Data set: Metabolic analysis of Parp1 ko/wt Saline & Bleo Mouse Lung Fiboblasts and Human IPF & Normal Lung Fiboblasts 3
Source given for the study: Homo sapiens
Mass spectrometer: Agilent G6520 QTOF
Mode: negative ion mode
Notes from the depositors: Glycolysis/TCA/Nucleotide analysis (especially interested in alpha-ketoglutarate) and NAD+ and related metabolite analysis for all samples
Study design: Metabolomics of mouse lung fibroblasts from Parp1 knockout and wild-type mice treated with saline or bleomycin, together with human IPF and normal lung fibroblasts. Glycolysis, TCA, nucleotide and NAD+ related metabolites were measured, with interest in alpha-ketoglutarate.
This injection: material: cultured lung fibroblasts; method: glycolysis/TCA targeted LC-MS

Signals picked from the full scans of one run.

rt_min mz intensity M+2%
3.46 181.005 5.9e2 -
3.47 310.125 1.6e3 -
3.47 476.278 1.3e3 -
3.47 438.294 1.2e3 -
3.47 453.280 1.1e3 -
3.47 783.517 1.1e3 -
3.47 757.501 1.0e3 -
3.47 724.515 6.7e2 -
3.47 352.219 6.2e2 -
3.47 538.259 5.9e2 -
3.49 349.239 1.3e3 -
3.49 723.524 7.2e2 -
3.49 177.039 6.5e2 -
3.51 790.535 8.8e2 -
3.52 395.247 1.7e3 -
3.52 439.280 1.1e3 -
3.52 305.026 8.9e2 -
3.52 171.101 8.9e2 -
3.52 483.298 7.3e2 -
3.52 298.998 7.2e2 -
3.52 731.496 5.8e2 -
3.54 768.518 1.4e3 -
3.54 717.478 9.9e2 -
3.54 223.020 7.7e2 -
3.54 279.229 7.6e2 -
3.54 593.978 6.4e2 -
3.56 261.062 1.4e3 -
3.56 176.990 1.0e3 -
3.56 801.559 9.2e2 -
3.56 280.041 8.2e2 -
3.56 1006.977 7.3e2 -
3.56 757.504 6.8e2 -
3.56 858.974 6.0e2 -
3.57 425.251 1.6e3 -
3.57 498.261 1.1e3 -
3.57 469.283 8.3e2 -
3.57 152.932 7.5e2 -
3.57 969.008 6.4e2 -
3.59 338.207 6.7e2 -
3.59 335.130 6.0e2 -
3.61 411.241 1.0e3 -
3.61 377.237 7.2e2 -
3.61 395.152 6.8e2 -
3.61 365.238 5.8e2 -
3.61 230.088 5.8e2 -
3.62 193.056 1.0e3 -
3.62 435.208 1.0e3 -
3.62 174.992 7.4e2 -
3.64 868.523 1.3e3 -
3.64 253.216 1.3e3 -
3.64 717.474 1.1e3 -
3.64 778.565 1.1e3 -
3.64 805.488 8.7e2 -
3.64 774.784 7.5e2 -
3.66 1008.004 9.1e2 -
3.66 430.088 7.6e2 -
3.66 485.279 7.1e2 -
3.66 150.933 6.7e2 -
3.67 308.197 1.4e3 -
3.67 441.251 1.0e3 -
3.67 423.415 7.9e2 -
3.67 735.510 7.5e2 -
3.69 354.205 9.0e2 -
3.69 423.421 7.4e2 -
3.69 125.025 6.9e2 -
3.69 430.080 6.2e2 -
3.69 790.544 6.2e2 -
3.69 114.026 6.1e2 -
3.71 298.998 8.5e2 -
3.71 807.476 7.5e2 -
3.71 425.363 6.3e2 -
3.71 116.071 5.8e2 -
3.72 397.225 1.5e3 -
3.72 805.480 8.5e2 -
3.72 219.039 7.5e2 -
3.72 340.987 6.1e2 -
3.74 253.214 1.4e3 -
3.74 1176.233 1.3e3 -
3.74 1046.008 1.1e3 -
3.74 603.958 1.1e3 -
3.74 387.017 8.9e2 -
3.74 1007.993 8.8e2 -
3.74 305.247 7.9e2 -
3.74 493.316 7.2e2 -
3.74 142.020 6.5e2 -
3.74 968.995 5.8e2 -
3.76 395.388 1.3e3 -
3.76 418.204 7.0e2 -
3.77 347.008 7.3e2 -
3.77 286.103 7.0e2 -
3.77 409.404 6.8e2 -
3.77 757.976 6.1e2 -
3.79 152.931 7.1e2 -
3.81 417.208 1.6e3 -
3.81 425.359 1.2e3 -
3.81 439.379 1.0e3 -
3.81 363.222 1.0e3 -
3.81 441.247 8.5e2 -
3.81 335.125 7.2e2 -
3.81 92.927 6.7e2 -
